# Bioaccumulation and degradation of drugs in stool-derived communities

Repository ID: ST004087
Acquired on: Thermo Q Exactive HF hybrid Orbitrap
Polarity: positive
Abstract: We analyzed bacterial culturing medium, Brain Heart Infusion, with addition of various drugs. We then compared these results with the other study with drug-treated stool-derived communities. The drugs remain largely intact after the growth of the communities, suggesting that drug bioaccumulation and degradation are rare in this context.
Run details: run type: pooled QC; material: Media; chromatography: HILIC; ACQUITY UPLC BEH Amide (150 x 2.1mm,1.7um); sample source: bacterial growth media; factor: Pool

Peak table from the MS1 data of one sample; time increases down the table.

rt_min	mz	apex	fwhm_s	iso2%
2.66	852.4976	7.8e5	3	-
2.66	74.9268	7.8e5	3	-
2.66	147.0764	6.1e5	4	-
2.66	300.1668	6.1e5	3	-
2.66	805.4196	5.6e5	2	-
2.66	254.1113	5.4e5	2	-
2.66	126.0914	4.8e5	2	-
2.66	812.4505	4.8e5	2	-
2.66	265.0585	4.7e5	2	-
2.66	318.1299	4.6e5	2	-
2.66	615.3341	4.5e5	2	-
2.66	513.3399	4.3e5	2	-
2.66	177.0885	4.3e5	2	-
2.66	556.3091	3.7e5	4	-
2.67	267.1088	4.9e6	2	-
2.67	331.1976	3.9e6	2	-
2.67	359.2653	3.6e6	3	-
2.67	264.1013	1.9e6	2	-
2.67	91.0523	1.6e6	2	-
2.67	128.0707	1.0e6	9	-
2.67	374.1381	9.5e5	2	-
2.67	773.4310	7.3e5	2	-
2.67	464.2147	7.1e5	2	-
2.67	201.1234	7.0e5	4	-
2.67	340.1496	6.7e5	4	-
2.67	531.2776	6.6e5	2	-
2.67	475.2521	5.9e5	2	-
2.67	590.3024	5.4e5	2	-
2.67	215.1025	5.3e5	8	-
2.67	255.1452	5.1e5	2	-
2.67	500.2713	5.1e5	4	-
2.67	425.2508	4.8e5	5	-
2.67	111.0443	4.7e5	3	-
2.68	198.0874	3.6e6	2	-
2.68	279.1010	2.4e6	2	-
2.68	619.3273	2.0e6	4	-
2.68	401.2032	1.8e6	2	-
2.68	458.2613	1.4e6	2	-
2.68	262.1285	1.3e6	4	-
2.68	366.1637	1.3e6	2	-
2.68	266.1865	8.8e5	2	-
2.68	488.2715	8.5e5	2	-
2.68	275.1237	7.7e5	2	-
2.68	164.0917	7.6e5	4	-
2.68	131.0817	5.6e5	2	-
2.68	86.0443	4.9e5	2	-
2.68	412.2191	4.3e5	2	-
2.68	293.1609	4.2e5	4	-
2.68	543.3144	3.6e5	4	-
2.68	575.2824	4.6e6	4	8
2.68	244.1293	4.0e6	4	-
2.68	306.1659	3.7e6	3	-
2.68	373.2809	2.8e6	4	-
2.68	527.2465	2.6e6	2	-
2.68	281.1132	2.4e6	3	-
2.68	562.2542	1.9e6	2	-
2.68	277.1395	1.6e6	5	-
2.68	465.2823	1.5e6	3	-
2.68	157.0608	1.4e6	3	-
2.68	546.2767	1.4e6	2	-
2.68	230.1136	1.1e6	3	-
2.68	527.2819	9.5e5	4	-
2.68	195.1129	8.5e5	2	-
2.68	133.0609	7.5e5	3	-
2.68	314.1711	7.4e5	5	-
2.68	687.3568	7.2e5	2	-
2.68	407.2652	6.3e5	4	-
2.68	433.2292	5.5e5	6	-
2.68	388.2075	5.3e5	5	-
2.68	485.2719	5.0e5	8	-
2.68	274.1517	4.8e5	6	-
2.68	86.0459	3.7e5	2	-
2.68	370.2087	3.5e5	3	-
2.69	423.1978	2.0e6	3	-
2.69	268.1269	1.6e6	3	-
2.69	271.1289	1.5e6	2	-
2.69	233.1497	1.5e6	3	-
2.69	388.1351	1.1e6	2	-
2.69	325.1490	9.5e5	2	-
2.69	382.2448	7.0e5	3	-
2.69	589.3191	7.0e5	2	-
2.69	499.2879	5.9e5	5	-
2.69	491.2830	5.8e5	2	-
2.69	509.2447	5.2e5	2	-
2.69	524.2464	4.7e5	2	-
2.69	242.1136	4.3e5	2	-
2.69	81.0174	4.0e5	15	-
2.70	374.2032	1.4e6	2	-
2.70	276.1376	8.8e5	2	-
2.70	472.2396	6.2e5	9	-
2.70	61.5356	4.2e5	3	-
2.70	465.2190	3.9e5	2	-
2.70	148.0605	3.6e5	2	-
2.70	437.2031	4.3e6	3	-
2.70	317.1819	4.3e6	6	-
2.70	497.2721	3.4e6	3	-
2.70	290.1710	3.3e6	2	-
2.70	528.2303	2.2e6	2	-
2.70	280.2019	1.3e6	3	-
2.70	363.1511	9.4e5	2	-
2.70	67.2894	7.5e5	2	-
2.70	199.1077	6.9e5	3	-
2.70	462.2563	6.8e5	2	-
2.70	492.2664	5.5e5	3	-
2.70	67.2906	5.3e5	2	-
2.70	508.2391	5.1e5	4	-
2.70	337.1994	4.4e5	2	-
2.70	273.1445	4.1e5	12	-
2.71	755.3937	3.3e6	2	11
2.71	83.0608	2.5e6	2	-
2.71	214.1185	1.8e6	2	-
2.71	375.1875	1.8e6	3	-
2.71	278.1167	1.7e6	2	-
2.71	84.0448	1.6e6	2	-
2.71	362.1921	1.5e6	9	-
2.71	635.2837	1.1e6	4	-
2.71	328.1979	1.0e6	2	-
2.71	530.2943	7.3e5	2	-
2.71	419.2431	7.2e5	3	-
2.71	244.1656	7.1e5	2	-
2.71	391.2187	6.4e5	5	-
2.71	418.2293	6.3e5	4	-
2.71	212.1030	6.1e5	7	-
2.71	367.1975	5.9e5	3	-
2.71	565.2618	5.8e5	3	-
2.71	460.2400	5.8e5	4	-
2.71	206.1024	5.1e5	2	-
2.71	360.1878	5.0e5	3	-
2.71	385.2080	5.0e5	3	-
2.71	339.1649	4.8e5	6	-
2.71	777.3750	4.1e5	2	-
2.71	424.2009	3.9e5	2	-
2.71	369.1756	3.9e5	7	-
2.71	372.1878	3.5e5	4	-
2.71	330.1663	3.5e5	5	-
2.71	276.1463	3.4e5	2	-
2.72	466.2274	3.9e6	2	-
2.72	304.1503	3.9e6	4	-
2.72	315.1662	3.8e6	2	-
2.72	348.1766	3.2e6	4	-
2.72	343.1977	2.3e6	12	-
2.72	456.3181	2.1e6	4	-
2.72	333.1767	1.6e6	6	-
2.72	381.1870	1.5e6	3	-
2.72	311.1238	1.4e6	2	-
2.72	121.0626	1.1e6	2	-
2.72	646.3408	1.1e6	2	-
2.72	373.2559	1.0e6	2	-
2.72	513.3397	1.0e6	2	-
2.72	545.2357	9.8e5	2	-
2.72	529.2981	8.1e5	2	-
2.72	419.2141	7.7e5	3	-
2.72	506.2346	7.6e5	3	-
2.72	665.3144	7.2e5	2	-
2.72	296.1241	7.1e5	2	-
2.72	158.1176	7.1e5	6	-
2.72	671.3512	6.9e5	2	-
2.72	503.2827	5.9e5	2	-
2.72	143.0816	5.9e5	2	-
2.72	377.2033	5.8e5	6	-
2.72	458.3089	5.7e5	5	-
2.72	892.9466	5.5e5	2	-
2.72	474.2558	5.5e5	8	-
2.72	224.1128	5.4e5	4	-
2.72	404.2138	5.2e5	11	-
2.72	425.1066	5.0e5	2	-
2.72	336.1792	4.8e5	2	-
2.72	251.1140	4.7e5	2	-
2.72	432.2453	4.7e5	8	-
2.72	606.2986	4.4e5	2	-
2.72	451.2657	4.4e5	8	-
2.72	328.6933	4.0e5	2	-
2.72	399.2234	3.8e5	3	-
2.72	579.8656	3.7e5	3	-
2.72	601.2904	3.6e5	2	-
2.72	461.2239	3.5e5	4	-
2.72	257.1609	4.3e6	2	-
2.72	244.0938	4.2e6	4	-
2.72	184.0717	2.8e6	2	-
2.72	95.0607	1.3e6	3	-
2.72	337.1607	1.1e6	3	-
2.72	359.1925	1.1e6	3	-
2.72	288.1555	8.9e5	3	-
2.72	879.4573	8.6e5	2	-
2.72	421.2555	7.0e5	2	-
2.72	272.1242	6.0e5	2	-
2.72	297.1083	5.5e5	2	-
2.72	260.1243	5.5e5	3	-
2.72	227.1390	5.4e5	4	-
2.72	393.1775	5.3e5	3	-
2.72	775.3992	5.1e5	3	-
2.72	413.2029	4.8e5	5	-
2.72	278.1237	4.3e5	4	-
2.72	188.0917	4.2e5	2	-
2.73	265.1217	4.5e6	2	-
2.73	813.4354	3.9e6	2	16
2.73	571.3087	1.8e6	2	-
2.73	134.0812	1.4e6	2	-
2.73	662.3256	1.3e6	3	-
2.73	422.2135	1.2e6	3	-
